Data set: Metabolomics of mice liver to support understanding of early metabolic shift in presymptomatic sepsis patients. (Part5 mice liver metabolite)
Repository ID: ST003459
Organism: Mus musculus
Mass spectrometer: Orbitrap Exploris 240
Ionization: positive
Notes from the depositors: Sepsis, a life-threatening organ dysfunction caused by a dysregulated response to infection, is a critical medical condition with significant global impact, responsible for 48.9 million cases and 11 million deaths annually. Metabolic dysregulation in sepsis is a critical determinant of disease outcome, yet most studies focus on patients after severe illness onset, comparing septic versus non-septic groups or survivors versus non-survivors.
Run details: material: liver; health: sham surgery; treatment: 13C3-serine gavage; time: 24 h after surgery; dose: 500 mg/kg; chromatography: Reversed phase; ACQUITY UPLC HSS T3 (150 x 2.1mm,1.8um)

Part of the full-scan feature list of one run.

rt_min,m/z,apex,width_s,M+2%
9.29,268.227,9.9e5,4,-
9.29,191.179,9.5e5,5,-
9.29,747.823,4.3e5,11,-
9.29,783.979,3.1e5,8,-
9.29,233.190,3.0e5,4,-
9.29,203.081,1.5e5,31,-
9.30,746.404,7.7e5,4,-
9.30,783.925,3.0e5,6,-
9.30,945.379,2.8e5,7,-
9.31,373.306,5.8e5,3,-
9.32,788.149,6.2e5,10,-
9.32,886.352,2.0e5,9,-
9.33,709.386,4.9e5,14,-
9.33,675.509,2.9e5,4,-
9.33,746.298,2.4e5,8,-
9.33,711.383,1.9e5,4,-
9.33,366.865,9.6e4,4,-
9.34,429.319,6.7e5,3,-
9.34,531.257,5.5e5,3,-
9.34,787.704,2.2e5,5,-
9.34,87.084,2.0e5,6,-
9.34,214.217,1.9e5,3,-
9.34,710.435,1.7e5,7,-
9.34,548.504,1.0e5,7,-
9.34,299.258,1.0e5,5,-
9.35,387.274,5.8e5,9,-
9.35,615.957,1.8e5,22,-
9.35,371.315,1.3e5,7,-
9.35,175.090,1.2e5,6,-
9.37,645.466,1.7e5,7,-
9.38,542.324,1.5e5,3,-
9.39,247.227,4.5e5,6,-
9.40,397.272,1.0e6,11,-
9.40,253.216,2.1e5,7,-
9.40,281.247,1.1e5,3,-
9.41,405.285,7.3e5,5,17
9.41,473.345,2.6e5,3,-
9.41,740.609,2.0e5,3,-
9.41,141.091,1.1e5,12,-
9.42,267.268,2.3e5,16,-
9.42,739.606,1.9e5,7,-
9.42,443.241,1.4e5,6,-
9.42,298.877,1.1e5,7,-
9.43,271.190,3.7e5,4,-
9.43,390.358,2.8e5,9,-
9.43,398.275,2.7e5,11,-
9.43,293.173,2.1e5,3,-
9.43,288.217,1.8e5,3,-
9.43,741.457,1.5e5,6,-
9.43,579.362,9.6e4,5,-
9.44,344.226,3.1e5,10,-
9.44,719.445,2.5e5,5,-
9.44,402.339,2.1e5,9,-
9.44,349.181,1.4e5,4,-
9.44,758.570,1.4e5,22,-
9.44,217.068,1.1e5,5,-
9.45,371.327,1.2e6,4,-
9.45,518.324,6.3e5,4,-
9.45,697.432,4.4e5,6,-
9.45,615.455,2.8e5,15,-
9.45,364.227,2.0e5,8,-
9.45,623.452,1.5e5,9,-
9.46,393.309,2.1e5,3,-
9.47,653.406,8.8e5,5,-
9.47,675.419,5.5e5,5,-
9.47,115.039,1.6e5,13,-
9.47,241.216,1.2e5,5,-
9.49,211.169,1.2e5,6,-
9.49,214.217,1.1e5,3,-
9.51,601.439,2.4e5,12,-
9.51,235.169,1.1e5,212,-
9.51,257.248,1.1e5,5,-
9.52,258.243,9.0e5,6,-
9.52,115.039,1.2e5,3,-
9.52,282.883,9.9e4,10,-
9.53,636.399,1.1e6,4,-
9.53,616.462,2.9e5,5,-
9.53,660.489,1.7e5,3,-
9.53,143.070,1.0e5,5,-
9.54,572.437,3.0e5,3,-
9.54,372.892,1.0e5,7,-
9.54,189.978,9.8e4,11,-
9.55,107.070,1.0e6,5,-
9.55,425.215,9.8e5,4,-
9.55,329.160,8.5e5,4,-
9.55,280.225,2.7e5,5,-
9.55,269.209,2.6e5,5,-
9.55,264.253,2.3e5,3,-
9.55,361.222,2.3e5,4,-
9.55,701.409,2.2e5,29,-
9.55,409.329,9.5e4,9,-
9.56,484.384,3.5e5,3,-
9.56,528.411,2.6e5,4,-
9.56,297.242,1.4e5,11,-
9.57,680.425,8.7e5,4,-
9.57,600.468,6.6e5,5,-
9.57,433.274,4.3e5,8,-
9.57,440.358,4.1e5,4,-
9.57,494.324,2.9e5,4,-
9.57,408.253,1.5e5,8,-
9.57,746.615,1.4e5,7,-
9.57,520.333,1.0e5,10,-
9.58,291.253,1.1e6,4,-
9.58,308.280,4.5e5,4,-
9.58,335.279,4.4e5,4,-
9.58,396.332,4.4e5,4,-
9.58,352.306,4.0e5,4,-
9.58,279.232,1.3e5,22,-
9.58,219.174,1.1e5,5,-
9.58,115.038,1.1e5,3,-
9.58,579.928,1.1e5,7,-
9.59,284.331,6.3e5,6,-
9.59,936.568,4.3e5,10,-
9.61,330.337,6.3e5,4,-
9.61,724.451,4.5e5,4,-
9.61,644.495,2.0e5,4,-
9.61,280.263,1.0e5,4,-
9.61,236.072,9.7e4,5,-
9.62,455.288,9.8e5,9,-
9.62,341.172,2.5e5,3,-
9.62,250.178,2.1e5,26,-
9.62,298.274,1.5e5,5,-
9.62,579.426,1.5e5,12,-
9.63,892.541,7.3e5,9,18
9.63,476.307,9.3e4,5,-
9.64,848.515,1.2e6,8,20
9.64,485.811,1.1e6,3,-
9.64,294.920,2.7e5,5,-
9.64,433.776,2.2e5,8,-
9.64,768.476,1.8e5,3,-
9.64,298.347,1.8e5,5,-
9.64,115.039,1.5e5,3,-
9.65,422.311,1.1e6,5,-
9.65,405.285,8.1e5,5,-
9.65,375.290,4.9e5,4,-
9.65,593.442,2.5e5,17,-
9.65,387.274,2.1e5,5,-
9.65,452.280,2.0e5,10,-
9.65,241.216,1.8e5,10,-
9.65,320.243,1.7e5,7,-
9.65,272.258,9.2e4,3,-
9.68,185.117,9.6e5,5,-
9.68,231.159,7.4e5,5,-
9.68,397.304,3.7e5,4,-
9.68,325.178,2.4e5,7,-
9.68,139.112,2.3e5,5,-
9.68,227.164,2.0e5,7,-
9.68,199.133,2.0e5,3,-
9.68,332.279,1.3e5,4,-
9.68,121.101,1.1e5,24,-
9.69,301.216,1.4e5,3,-
9.69,419.818,1.4e5,3,-
9.70,672.411,1.0e6,8,11
9.70,593.944,1.7e5,23,-
9.70,115.038,1.2e5,16,-
9.70,258.214,1.0e5,61,-
9.71,628.384,7.9e5,9,-
9.71,72.044,9.3e4,18,-
9.73,310.208,3.1e5,7,-
9.73,71.049,1.1e5,3,-
9.73,420.319,9.7e4,18,-
9.73,99.044,9.4e4,74,-
9.74,584.358,5.6e5,10,-
9.74,318.264,4.9e5,7,-
9.74,372.347,4.3e5,4,-
9.74,394.330,2.7e5,3,-
9.74,177.112,1.9e5,5,-
9.75,444.362,4.0e5,3,-
9.75,540.332,3.9e5,9,-
9.75,496.306,2.4e5,10,-
9.75,557.414,1.6e5,10,-
9.75,449.318,1.4e5,3,-
9.75,565.855,1.2e5,3,-
9.76,70.073,1.3e5,7,-
9.76,372.893,1.1e5,18,-
9.77,343.295,1.8e5,10,-
9.77,441.298,9.3e4,7,-
9.78,267.194,1.5e5,7,-
9.81,406.121,2.5e5,4,-
9.81,209.190,1.8e5,10,-
9.81,535.400,1.4e5,11,-
9.82,227.201,2.9e5,5,-
9.82,244.227,1.1e5,12,-
9.82,272.258,1.1e5,11,-
9.85,240.232,1.3e5,3,-
9.86,214.217,2.6e5,3,-
9.86,383.141,2.1e5,5,-
9.88,87.077,2.6e5,28,-
9.88,301.237,1.3e5,3,-
9.89,494.324,1.1e5,3,-
9.89,189.112,1.0e5,7,-
9.90,343.332,7.0e5,4,-
9.91,289.237,1.9e5,5,-
9.91,311.219,1.1e5,5,-
9.92,87.083,4.0e5,4,-
9.92,513.387,1.2e5,11,-
9.93,294.920,1.2e6,3,-
9.93,470.812,9.9e5,3,-
9.93,483.816,8.5e5,4,-
9.93,507.793,6.8e5,5,-
9.93,521.773,5.9e5,4,-
9.93,253.216,1.9e5,11,-
9.93,149.961,1.5e5,20,-
9.93,276.290,1.4e5,3,-
9.93,481.817,1.3e5,10,-
9.93,269.211,9.9e4,64,-
9.93,359.243,9.6e4,27,-
9.95,285.242,3.3e5,10,-
9.95,412.378,1.7e5,4,-
9.95,127.112,1.7e5,9,-
9.95,356.352,1.5e5,3,-
9.95,318.264,1.0e5,4,-
9.95,323.916,9.5e4,22,-
9.96,571.429,2.7e5,16,-
9.96,329.211,2.0e5,3,-
9.96,243.195,1.6e5,8,-
9.96,615.454,1.2e5,3,-
9.97,590.322,3.1e5,3,-
9.97,570.421,1.7e5,3,-
9.97,115.039,1.6e5,17,-
9.98,445.120,2.8e5,4,-
9.98,99.080,9.8e4,13,-
9.99,463.131,1.1e6,4,25
9.99,371.101,3.7e5,4,-
9.99,480.157,3.0e5,4,-
9.99,223.064,2.5e5,3,-
9.99,297.082,2.4e5,4,-
9.99,167.055,1.7e5,3,-
9.99,526.395,1.7e5,3,-
9.99,482.369,1.6e5,3,-
9.99,438.343,1.1e5,3,-
10.03,566.322,3.9e5,5,-
10.03,358.241,1.3e5,9,-
10.04,542.322,1.1e6,4,-
10.04,294.240,3.2e5,4,-
10.04,400.342,1.3e5,4,-
10.06,353.230,4.2e5,8,-
10.06,367.251,2.1e5,3,-
10.06,502.293,1.7e5,3,-
10.07,549.416,2.3e5,17,-
10.07,198.185,9.9e4,63,-
10.07,206.089,9.6e4,75,-
10.08,309.240,1.2e5,32,-
10.08,477.301,1.2e5,40,-
10.08,257.248,1.0e5,95,-
10.08,398.233,1.0e5,3,-
10.12,702.413,1.4e5,95,-
10.13,360.363,1.7e5,5,-
10.14,239.200,9.4e4,9,-
10.15,228.232,9.4e5,5,-
10.15,250.214,1.7e5,3,-
10.15,609.380,1.1e5,45,-
10.19,321.240,1.3e5,11,-
10.20,299.258,8.0e5,11,-
10.20,313.274,4.4e5,12,-
10.22,168.919,1.2e5,180,-
10.23,387.322,1.1e5,3,-
10.24,320.316,2.0e5,4,-
10.24,303.289,1.6e5,5,-
10.25,261.242,6.3e5,4,-
10.25,498.399,1.2e5,3,-
10.25,144.066,1.0e5,57,-
10.26,326.269,1.6e5,10,-
10.27,363.172,7.7e5,4,-
10.27,568.340,3.9e5,4,-
10.29,385.154,4.9e5,5,-
10.29,305.269,1.5e5,3,-
10.29,394.214,1.3e5,4,-
10.29,527.905,1.0e5,19,-
10.30,194.115,4.4e5,6,-
10.30,311.295,1.3e5,9,-
10.30,352.246,1.1e5,4,-
10.30,265.253,9.6e4,19,-
10.31,325.235,1.5e5,7,-
10.32,283.263,4.1e5,93,-
10.32,804.491,1.0e5,3,-
10.33,521.326,1.1e5,11,-
10.34,544.340,3.6e5,5,-
10.34,115.039,1.4e5,78,-
10.34,399.272,9.4e4,6,-
10.35,200.128,1.0e5,40,-
10.36,370.295,2.8e5,10,-
10.36,527.403,1.8e5,18,-
10.38,123.055,1.0e5,16,-
10.40,520.340,7.3e5,5,-
10.40,570.356,2.1e5,5,-
10.40,414.321,1.5e5,8,-
10.40,458.348,1.0e5,5,-
10.45,364.342,4.6e5,5,-
10.45,471.236,4.1e5,5,-
10.45,444.299,3.3e5,4,-
10.45,449.254,2.5e5,5,-
10.45,487.210,1.7e5,5,-
10.45,347.315,1.6e5,5,-
10.46,371.101,3.8e5,5,-
10.47,403.127,1.0e5,3,-
10.49,776.572,1.3e5,6,-
10.49,364.834,1.0e5,67,-
10.51,228.232,4.3e5,6,-
10.51,543.842,1.1e5,17,-
10.53,688.521,3.3e5,5,-
10.53,695.499,1.3e5,74,-
10.54,87.083,4.6e5,12,-
10.54,314.269,1.7e5,5,-
10.55,203.081,9.7e4,57,-
10.56,505.390,1.8e5,14,-
10.58,488.325,7.8e5,5,-
10.58,408.368,6.7e5,5,-
10.58,600.468,5.0e5,11,-
10.58,515.262,3.2e5,5,-
10.58,279.232,1.5e5,9,-
10.58,531.237,1.4e5,3,-
10.58,649.304,1.1e5,19,-
10.58,143.070,9.7e4,10,-
10.59,493.281,2.4e5,5,-
10.60,556.442,5.8e5,6,-
10.60,379.238,4.5e5,5,-
10.60,250.086,3.0e5,4,-
10.60,362.211,1.9e5,5,-
10.60,384.194,1.3e5,3,-
10.60,572.454,1.1e5,3,-
10.60,463.343,1.1e5,4,-
10.62,512.416,6.0e5,6,-
10.62,546.356,5.7e5,5,-
10.62,682.487,2.5e5,179,-
10.62,241.216,1.8e5,8,-
10.63,89.085,9.6e4,66,-
10.63,253.180,9.2e4,52,-
10.64,285.242,9.6e5,5,-
10.64,172.133,8.7e5,6,-
10.64,294.920,5.2e5,3,-
10.64,155.107,5.1e5,6,-
10.64,503.822,3.9e5,3,-
10.64,188.128,3.1e5,5,-
10.64,471.796,2.6e5,3,-
10.64,173.117,2.5e5,8,-
10.64,521.773,2.0e5,5,-
10.64,125.096,1.6e5,14,-
10.64,281.912,1.3e5,11,-
10.64,189.112,1.3e5,16,-
10.64,211.206,1.2e5,3,-
10.64,135.080,1.2e5,10,-
10.64,535.336,1.1e5,11,-
10.64,331.889,9.9e4,7,-
10.65,194.115,6.1e5,6,-
10.65,320.279,1.5e5,3,-
10.65,352.246,1.4e5,5,-
10.65,441.330,1.3e5,15,-
10.65,187.133,1.0e5,21,-
10.66,341.209,1.7e5,4,-
10.68,749.463,1.5e5,5,-
10.70,532.351,6.0e5,5,-
10.70,727.450,2.1e5,5,-
10.70,732.547,2.0e5,5,-
10.70,261.221,1.8e5,5,-
10.70,559.289,1.2e5,3,-
10.70,457.350,1.2e5,3,-
10.71,452.395,7.4e5,5,-
10.71,689.525,1.2e5,4,-
10.71,483.377,9.4e4,16,-
10.72,705.437,2.7e5,7,-
10.72,401.337,1.7e5,5,-
10.72,151.112,1.1e5,101,-
10.72,98.079,1.0e5,16,-
10.76,644.494,4.0e5,7,-
10.76,683.424,3.8e5,5,-
10.77,221.117,1.0e5,62,-
10.78,601.471,1.8e5,6,-
10.78,258.214,1.0e5,12,-
10.79,368.425,3.3e5,68,-
10.80,661.411,5.9e5,5,-
10.80,556.442,5.7e5,6,-
10.81,760.540,9.8e4,5,-
10.82,639.398,5.8e5,6,-
10.82,576.377,2.9e5,5,-
10.82,665.460,2.0e5,182,-
10.82,319.284,1.0e5,13,-
10.83,496.421,7.2e5,5,-
10.83,685.436,4.8e5,216,-
10.84,150.027,1.1e5,68,-
10.84,507.369,1.0e5,4,-
10.86,617.385,7.4e5,6,-
10.86,336.326,3.2e5,11,-
10.86,760.462,1.4e5,6,-
10.87,681.484,9.1e5,226,-
10.87,468.389,5.1e5,6,-
10.87,716.516,1.1e5,11,-
10.87,369.428,1.0e5,55,-
10.87,363.310,9.6e4,7,-
10.88,424.364,3.6e5,7,-
10.88,485.356,1.5e5,4,-
10.88,358.308,1.1e5,10,-
10.89,595.372,7.9e5,7,-
10.89,463.343,1.6e5,5,-
10.89,380.337,1.3e5,12,-
10.91,702.537,9.7e4,9,-
10.92,573.359,8.7e5,6,-
10.92,441.329,1.8e5,5,-
10.92,658.510,9.7e4,14,-
10.93,540.447,3.5e5,6,-
